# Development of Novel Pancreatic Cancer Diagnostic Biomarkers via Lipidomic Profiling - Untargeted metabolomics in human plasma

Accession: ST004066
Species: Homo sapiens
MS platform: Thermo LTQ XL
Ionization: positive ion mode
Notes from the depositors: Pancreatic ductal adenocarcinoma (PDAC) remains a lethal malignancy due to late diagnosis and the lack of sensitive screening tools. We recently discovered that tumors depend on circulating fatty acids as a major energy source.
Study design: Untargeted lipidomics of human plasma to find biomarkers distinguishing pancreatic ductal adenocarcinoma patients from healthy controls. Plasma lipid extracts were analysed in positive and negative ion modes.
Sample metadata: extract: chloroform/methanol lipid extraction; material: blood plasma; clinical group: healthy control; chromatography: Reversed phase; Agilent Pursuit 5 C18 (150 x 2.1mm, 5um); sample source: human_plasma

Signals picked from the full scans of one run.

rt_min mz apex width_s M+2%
0.17 260.193 6.7e5 4 -
0.42 83.046 6.5e5 3 -
0.44 260.193 6.3e5 8 -
0.63 83.046 7.2e5 11 -
0.76 260.192 6.0e5 4 -
0.89 83.046 6.9e5 6 -
0.99 121.122 4.8e7 27 -
1.01 62.068 8.0e5 4 -
1.02 185.116 4.8e5 2 -
1.08 162.112 2.1e6 2 -
1.08 138.906 1.9e6 2 -
1.08 80.947 2.6e6 5 -
1.08 114.066 2.1e6 13 -
1.09 203.052 9.1e6 10 -
1.11 136.048 1.6e6 7 -
1.13 216.922 1.9e6 4 -
1.16 83.046 1.2e7 12 -
1.18 281.171 3.4e6 16 -
1.18 140.068 2.0e6 8 -
1.19 301.140 1.4e7 16 -
1.19 219.026 3.1e6 11 -
1.19 317.114 3.1e6 12 -
1.20 90.976 5.7e6 10 -
1.20 158.963 4.5e6 10 -
1.20 226.951 3.6e6 8 -
1.20 118.086 3.5e6 15 -
1.20 116.070 2.1e6 11 -
1.20 106.950 1.5e6 6 -
1.21 242.925 1.6e6 6 -
1.27 132.101 8.1e6 15 -
1.27 157.083 3.0e6 15 -
1.28 166.085 2.5e6 14 -
1.32 245.135 3.2e6 3 -
1.36 145.017 1.6e6 11 -
1.37 205.075 1.8e6 11 -
1.37 399.243 1.2e6 5 -
1.42 280.161 1.2e6 3 -
1.46 207.158 5.5e6 6 -
1.46 229.140 5.0e6 9 -
1.46 224.185 1.7e6 3 -
1.49 359.203 2.8e6 5 -
1.49 391.229 2.5e6 5 -
1.55 149.023 1.1e6 3 -
1.61 79.075 4.5e6 157 -
1.62 280.162 1.3e6 11 -
1.64 399.243 2.1e6 17 -
1.70 376.258 4.3e7 12 -
1.70 398.240 9.6e6 19 -
1.70 393.285 2.3e7 16 -
1.74 121.122 4.6e7 47 -
1.74 103.111 2.0e7 153 -
1.81 231.101 1.4e7 8 -
1.81 253.083 1.0e7 9 -
1.81 248.127 8.2e6 8 -
1.86 61.064 1.4e7 144 -
1.86 135.101 1.2e6 62 -
1.93 286.143 3.0e6 8 -
2.04 316.247 8.6e5 5 -
2.05 205.074 1.8e6 60 -
2.05 145.017 1.3e6 59 -
2.06 432.237 1.8e6 8 -
2.06 415.211 9.3e5 2 -
2.21 260.236 3.9e6 6 -
2.25 121.122 4.5e7 21 -
2.35 260.193 6.8e5 2 -
2.74 302.143 1.2e6 38 -
2.76 288.289 4.9e6 10 -
2.84 313.143 1.3e6 5 -
2.87 259.190 1.9e7 9 -
2.87 281.171 5.8e6 8 -
2.87 276.216 1.8e6 6 -
2.87 185.117 1.6e6 6 -
2.90 260.236 4.1e6 4 -
2.92 301.140 1.1e7 45 -
2.92 149.023 4.8e6 47 -
2.93 279.158 2.6e7 51 -
2.93 205.085 5.9e6 50 -
3.06 393.310 2.8e7 6 -
3.06 288.289 3.1e6 8 -
3.06 415.292 1.2e6 3 -
3.10 290.284 4.8e6 8 -
3.15 352.306 1.1e6 2 -
3.24 304.248 9.2e6 6 -
3.24 309.203 7.4e6 6 -
3.25 199.169 1.7e7 6 -
3.26 111.116 3.8e6 6 -
3.27 287.221 1.4e7 6 -
3.32 247.226 2.1e6 4 -
3.33 281.171 1.3e6 23 -
3.35 260.193 8.2e5 7 -
3.36 302.143 1.3e6 23 -
3.44 135.101 7.8e5 29 -
3.47 468.307 1.5e6 4 -
3.47 104.115 1.1e6 43 -
3.47 542.323 1.1e6 3 -
3.48 316.320 8.1e5 6 -
3.61 494.323 2.0e6 5 -
3.63 260.193 6.3e5 7 -
3.67 228.231 6.9e5 2 -
3.71 316.320 2.7e6 8 -
3.71 568.338 1.1e6 3 -
3.74 544.338 1.6e6 5 -
3.76 520.338 1.2e7 6 -
3.79 542.319 8.1e5 3 -
3.80 478.291 8.3e5 2 -
3.83 214.252 1.3e6 9 -
3.83 288.268 1.4e6 5 -
3.87 287.220 7.7e5 6 -
3.87 135.101 6.9e5 9 -
3.91 275.257 9.3e5 3 -
3.98 496.338 2.8e7 6 4
4.00 518.320 1.2e6 11 -
4.06 318.314 1.6e6 7 -
4.07 522.353 1.1e7 6 -
4.09 231.250 9.2e5 11 -
4.11 230.247 6.6e6 18 -
4.11 316.320 2.5e6 8 -
4.14 480.344 2.8e6 4 -
4.17 256.262 8.9e6 4 -
4.22 279.158 2.1e7 22 -
4.22 325.309 8.9e6 14 -
4.22 343.319 5.5e6 13 -
4.22 301.140 4.7e6 19 -
4.22 205.085 4.1e6 22 -
4.22 510.354 3.2e6 3 -
4.22 283.262 1.9e6 8 -
4.22 365.301 1.5e6 8 -
4.23 482.359 4.6e6 4 -
4.26 282.278 9.5e6 4 -
4.26 269.226 4.2e6 5 -
4.27 228.231 2.1e7 4 -
4.27 270.278 3.3e6 4 -
4.30 303.288 3.1e6 4 -
4.32 341.268 2.4e6 3 -
4.33 508.375 1.2e6 2 -
4.34 199.168 1.2e6 10 -
4.36 283.274 5.1e6 3 -
4.38 546.351 5.3e6 3 -
4.38 122.125 1.4e6 22 -
4.42 525.373 3.6e6 7 -
4.42 228.195 6.3e5 2 -
4.44 524.369 1.3e7 7 -
4.47 298.309 1.2e7 3 -
4.51 242.247 4.6e6 4 -
4.52 228.195 1.2e6 2 -
4.54 270.279 1.5e7 4 -
4.62 424.341 2.0e6 10 -
4.62 413.265 7.9e6 4 -
4.62 284.294 4.9e6 4 -
4.62 306.276 2.2e6 2 -
4.65 391.283 3.3e7 12 -
4.65 149.023 3.9e6 22 -
4.68 473.317 2.0e6 3 -
4.70 310.310 1.5e7 3 -
4.70 371.315 5.9e6 5 -
4.70 332.291 3.8e6 3 -
4.73 312.325 3.7e6 4 -
4.75 298.310 2.4e6 4 -
4.78 256.263 4.6e7 5 -
4.79 325.309 8.6e5 13 -
4.80 199.168 7.4e5 18 -
4.81 244.263 8.4e5 7 -
4.82 336.325 3.5e6 4 -
4.82 311.305 4.6e6 3 -
4.83 301.140 2.9e6 14 -
4.83 312.324 1.7e6 3 -
4.86 371.314 5.0e5 5 -
4.94 326.340 1.1e7 4 -
4.97 282.278 8.3e5 15 -
5.00 270.278 3.7e6 4 -
5.02 298.309 1.3e7 4 -
5.04 352.356 9.7e5 3 -
5.04 407.384 2.7e6 9 -
5.04 312.325 1.2e6 4 -
5.04 340.356 6.0e5 2 -
5.12 360.322 7.2e6 5 -
5.12 457.340 1.7e6 4 -
5.14 675.674 2.3e6 5 -
5.15 338.341 4.3e7 6 2
5.16 435.358 1.8e7 5 -
5.16 323.234 1.7e6 4 -
5.16 98.984 1.0e6 2 -
5.22 340.356 5.7e6 4 -
5.23 366.321 1.7e6 4 -
5.25 391.283 1.4e6 21 -
5.26 284.294 4.2e7 6 -
5.26 149.023 1.9e6 50 -
5.32 298.309 1.1e6 5 -
5.35 400.341 1.3e6 16 -
5.35 340.320 6.9e5 5 -
5.36 372.292 5.6e5 7 -
5.36 199.169 5.5e5 9 -
5.37 301.140 3.6e6 52 -
5.37 281.171 7.0e5 46 -
5.46 242.283 7.7e6 13 -
5.51 308.293 1.6e6 4 -
5.54 258.278 3.4e7 31 -
5.58 259.281 5.9e6 31 -
5.59 429.371 6.7e5 2 -
5.63 340.356 1.6e6 4 -
5.67 366.372 1.3e6 4 -
5.67 536.429 9.9e5 20 -
5.68 426.356 9.4e5 18 -
5.73 675.542 1.0e6 5 -
5.81 442.352 1.7e6 5 -
5.84 701.556 1.1e6 6 -
5.91 302.143 4.3e5 12 -
5.96 209.051 4.3e5 15 -
6.01 494.564 4.9e5 17 -
6.02 368.351 4.2e5 5 -
6.11 780.552 6.4e5 6 -
6.11 104.114 2.7e5 30 -
6.18 287.221 1.8e5 4 -
6.21 782.567 4.1e5 4 -
6.25 663.451 7.5e5 6 -
6.27 703.572 2.5e6 5 9
6.36 806.567 5.1e5 7 -
6.39 379.353 2.5e6 7 -
6.42 301.140 3.1e5 8 -
6.43 209.051 1.9e5 12 -
6.46 782.567 6.5e5 6 -
6.55 758.566 1.3e6 9 12
6.70 258.278 2.2e6 12 -
6.70 83.046 2.2e5 6 -
6.70 785.587 2.1e5 5 -
6.70 195.035 1.9e5 6 -
6.72 209.051 2.7e5 12 -
6.72 482.952 2.0e5 9 -
6.83 452.481 4.8e5 5 -
6.83 281.171 2.6e5 9 -
6.84 199.168 2.6e5 13 -
6.84 808.582 2.6e5 8 -
6.85 792.588 2.8e5 2 -
6.86 784.582 1.1e6 6 -
6.89 369.350 2.8e6 4 -
6.91 742.572 1.4e6 5 -
6.93 768.587 1.3e6 4 -
6.93 772.582 5.2e5 4 -
6.95 794.604 3.3e5 3 -
6.96 391.282 4.6e5 11 -
6.96 199.168 3.5e5 5 -
6.97 279.158 5.0e6 6 -
6.97 301.140 2.2e6 5 -
6.97 259.189 1.6e6 21 -
6.97 205.085 9.8e5 7 -
6.97 149.023 9.2e5 5 -
6.97 272.294 4.7e5 14 -
6.97 281.171 4.3e5 3 -
6.98 209.051 2.8e5 5 -
7.01 731.604 4.0e5 5 -
7.02 834.598 2.0e5 5 -
7.12 760.583 9.3e5 8 12
7.22 810.598 4.6e5 6 -
7.22 195.035 1.6e5 7 -
7.31 787.602 3.9e5 12 -
7.35 786.599 8.3e5 13 -
7.50 302.143 3.8e5 6 -
7.50 272.294 4.1e5 14 -
7.51 260.193 3.5e5 13 -
7.51 287.220 3.5e5 9 -
7.62 812.614 3.3e5 3 -
7.68 480.512 3.5e6 11 -
7.71 281.171 6.1e5 23 -
7.73 302.143 4.7e5 11 -
7.74 135.101 4.6e5 44 -
7.79 280.161 1.8e6 18 -
7.79 149.023 1.7e6 18 -
7.80 304.247 3.7e5 2 -
7.81 279.158 1.1e7 18 -
7.81 259.189 2.9e6 34 -
7.81 205.085 2.1e6 18 -
7.81 391.283 7.8e5 17 -
7.81 199.168 5.1e5 32 -
7.83 287.220 4.4e5 13 -
7.88 759.635 4.3e5 4 -
7.98 270.315 3.8e6 16 -
7.99 788.614 4.5e5 6 -
8.24 286.309 2.2e7 37 -
8.30 564.461 9.1e5 31 -
8.37 391.283 7.0e5 48 -
8.37 199.169 4.2e5 15 -
8.60 647.456 6.3e5 5 -
8.70 508.543 3.5e6 10 -
8.86 301.140 4.7e6 50 -
8.86 157.083 4.2e5 9 -
8.93 281.171 1.0e6 51 -
8.94 463.446 6.1e6 9 -
8.94 122.125 5.4e5 58 -
9.05 813.682 5.1e5 7 -
9.15 135.101 3.5e5 7 -
9.25 260.193 3.4e5 3 -
9.55 199.168 4.2e5 43 -
9.92 258.278 3.6e6 90 -
10.00 536.574 1.7e6 12 -
10.29 259.281 4.7e5 3 -
10.55 259.281 5.5e5 14 -
10.90 413.265 4.1e5 12 -
10.97 199.168 4.0e5 10 -
11.00 185.092 4.0e5 25 -
11.14 413.265 3.7e5 5 -
11.26 122.125 4.1e5 16 -
11.26 413.265 3.7e5 3 -
11.27 199.168 4.0e5 35 -
11.28 185.092 3.8e5 17 -
11.62 185.092 3.5e5 7 -
11.66 122.125 5.4e5 21 -
11.73 185.092 3.8e5 2 -
11.80 199.168 3.9e5 5 -
11.92 122.125 4.7e5 10 -
12.02 199.168 4.3e5 14 -
12.11 413.265 4.1e5 36 -
12.21 185.092 3.7e5 6 -
12.22 122.125 4.9e5 113 -
12.33 413.265 4.0e5 58 -
12.71 260.193 3.2e5 5 -
12.87 304.247 3.2e5 22 -
13.05 304.247 3.3e5 7 -
13.28 534.529 5.2e5 11 -
13.31 533.524 1.6e6 14 -
13.76 304.248 3.1e5 3 -
13.78 143.045 2.8e5 4 -
13.87 281.171 1.9e6 363 -
13.87 185.092 5.0e5 300 -
13.87 304.247 3.5e5 7 -
14.02 438.502 3.9e5 17 -
14.13 122.125 4.0e5 18 -
14.42 301.140 1.0e7 354 -
14.42 309.203 8.4e5 332 -
14.46 413.265 5.0e5 112 -
14.64 304.248 3.5e5 3 -
14.66 209.051 9.2e5 496 -
14.66 391.283 8.5e5 491 -
14.77 287.221 4.2e5 279 -
14.99 260.193 3.5e5 46 -
14.99 304.248 3.2e5 20 -
15.45 369.350 7.4e5 32 -
15.79 260.193 3.1e5 3 -
15.85 325.309 3.2e5 7 -
16.15 304.247 3.7e5 32 -
16.20 199.169 4.1e5 295 -
16.30 149.023 1.7e6 496 -
16.34 260.192 3.3e5 6 -
16.56 304.247 3.4e5 4 -
16.65 413.265 4.4e5 87 -
16.65 304.247 3.5e5 11 -
17.10 302.143 1.8e6 109 -
17.10 466.533 1.4e6 25 -
17.25 467.537 4.3e5 14 -
17.25 195.035 5.7e5 19 -
17.51 157.083 9.6e5 106 -
17.51 158.963 2.6e6 8 -
17.52 83.046 4.4e6 11 -
17.52 226.951 3.0e6 7 -
17.52 90.976 2.7e6 8 -
17.52 118.122 6.7e5 8 -
17.65 161.065 6.3e6 9 -
17.65 274.974 1.7e6 8 -
17.66 205.074 2.9e7 9 -
17.66 145.017 2.2e7 10 -
17.66 129.039 7.4e6 8 -
17.66 177.043 2.5e6 9 -
17.66 303.077 1.4e6 3 -
17.67 189.097 3.3e7 8 14
17.67 191.022 4.7e6 9 -
17.67 259.190 1.7e6 5 -
17.79 83.046 7.9e5 121 -
17.86 121.122 3.8e7 30 -
17.95 121.122 3.5e7 4 -
17.99 121.122 3.9e7 3 -
18.12 121.122 4.0e7 8 -
18.21 316.308 7.1e5 24 -
18.36 121.122 4.2e7 17 -
18.45 121.122 4.3e7 6 -
18.46 191.022 5.0e5 11 -
18.58 121.122 4.0e7 7 -
18.70 121.122 4.7e7 6 -
18.79 121.122 4.3e7 8 -
19.12 121.122 4.3e7 5 -
19.32 121.122 4.7e7 15 -
19.40 260.193 6.1e5 6 -
19.44 121.122 4.6e7 10 -
19.62 302.143 6.1e5 5 -
19.75 302.143 6.5e5 6 -
19.79 260.192 6.8e5 6 -
